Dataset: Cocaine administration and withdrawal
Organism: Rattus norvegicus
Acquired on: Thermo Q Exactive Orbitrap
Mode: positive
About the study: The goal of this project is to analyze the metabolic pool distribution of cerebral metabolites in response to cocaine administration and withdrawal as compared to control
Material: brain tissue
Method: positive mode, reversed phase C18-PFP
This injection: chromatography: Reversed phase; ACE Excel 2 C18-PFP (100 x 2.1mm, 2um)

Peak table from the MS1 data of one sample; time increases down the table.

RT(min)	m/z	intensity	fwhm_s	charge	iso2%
4.18	316.1	3.4e4	3	-	-
4.19	813.4	6.4e4	3	-	-
4.19	298.2	5.7e4	3	-	-
4.19	315.1	4.9e4	2	-	-
4.19	905.5	4.8e4	4	-	-
4.19	785.9	4.6e4	4	-	-
4.19	957.5	4.2e4	4	-	-
4.19	888.6	4.0e4	7	-	-
4.19	688.1	3.8e4	4	-	-
4.19	299.2	3.5e4	2	-	-
4.19	687.6	1.1e5	2	-	-
4.19	885.2	6.6e4	4	1	-
4.19	466.2	5.9e4	2	-	-
4.19	813.9	5.6e4	2	-	-
4.19	830.0	5.2e4	2	1	-
4.19	823.6	5.0e4	2	1	-
4.19	458.8	4.3e4	2	1	-
4.19	447.4	4.1e4	3	-	-
4.19	928.4	3.2e4	5	-	-
4.19	877.1	2.7e4	3	-	-
4.20	877.6	4.2e4	4	-	-
4.20	453.1	3.9e4	3	1	-
4.20	784.5	3.8e4	3	-	-
4.20	882.6	3.6e4	7	-	-
4.20	889.2	3.5e4	6	1	-
4.20	884.4	3.5e4	3	-	-
4.20	820.5	3.2e4	2	-	-
4.20	970.6	3.0e4	2	-	-
4.20	904.3	2.6e4	3	-	-
4.21	224.2	6.8e4	2	-	-
4.21	877.9	3.9e4	4	-	-
4.21	968.2	2.7e4	5	-	-
4.22	467.7	9.7e4	2	1	-
4.22	949.9	8.2e4	4	1	-
4.22	480.6	8.0e4	2	-	-
4.22	473.4	6.2e4	3	1	-
4.22	873.0	5.5e4	3	-	-
4.22	941.5	4.7e4	4	-	-
4.22	947.3	4.3e4	5	-	-
4.22	961.5	3.7e4	5	-	-
4.22	956.0	3.7e4	6	-	-
4.22	795.8	3.6e4	3	-	-
4.22	725.0	3.5e4	2	-	-
4.22	969.3	3.4e4	3	1	-
4.22	993.7	3.3e4	5	-	-
4.22	936.5	3.3e4	5	-	-
4.22	862.9	3.3e4	4	-	-
4.22	891.0	3.0e4	3	-	-
4.22	883.2	3.0e4	4	-	-
4.22	880.2	3.0e4	2	-	-
4.22	986.2	3.0e4	2	-	-
4.23	954.2	1.1e5	2	-	-
4.23	953.3	8.1e4	4	-	-
4.23	462.1	6.7e4	2	-	-
4.23	962.0	4.5e4	4	-	-
4.23	206.1	4.3e4	10	-	-
4.23	945.0	3.7e4	3	-	-
4.23	945.9	3.7e4	4	-	-
4.23	936.0	3.0e4	4	-	-
4.23	971.0	2.9e4	4	-	-
4.23	960.7	2.8e4	3	-	-
4.23	999.3	1.0e5	3	-	-
4.23	864.4	7.6e4	3	-	-
4.23	950.4	7.1e4	3	1	-
4.23	294.3	6.4e4	2	-	-
4.23	947.8	4.6e4	3	-	-
4.23	493.4	4.0e4	4	-	-
4.23	976.1	3.5e4	4	-	-
4.23	952.3	3.5e4	4	-	-
4.23	846.5	3.4e4	3	-	-
4.23	935.4	3.2e4	4	-	-
4.23	709.2	2.9e4	3	-	-
4.23	996.8	2.7e4	3	-	-
4.24	999.7	1.1e5	2	-	-
4.24	286.2	8.6e4	2	-	-
4.24	482.5	5.8e4	3	1	-
4.24	287.2	4.1e4	4	-	-
4.24	285.1	3.1e4	4	-	-
4.24	845.9	3.0e4	5	-	-
4.24	927.2	2.8e4	6	-	-
4.24	331.2	2.8e4	3	-	-
4.25	731.4	9.9e4	2	-	-
4.25	476.7	8.2e4	1	-	-
4.25	931.9	8.1e4	4	-	-
4.25	488.0	7.7e4	2	-	-
4.25	495.5	7.2e4	2	1	-
4.25	494.4	6.5e4	3	-	-
4.25	489.3	5.9e4	3	-	-
4.25	391.1	3.9e4	2	-	-
4.25	86.5	3.4e4	7	-	-
4.25	303.1	3.2e4	2	-	-
4.25	914.7	3.0e4	1	-	-
4.25	179.2	3.0e4	17	-	-
4.25	390.1	2.7e4	5	-	-
4.26	94.5	3.6e4	4	-	-
4.26	476.1	3.1e4	3	-	-
4.26	789.0	2.8e4	3	-	-
4.27	891.3	5.4e4	3	1	-
4.27	753.5	5.3e4	2	1	-
4.27	497.7	2.7e4	2	-	-
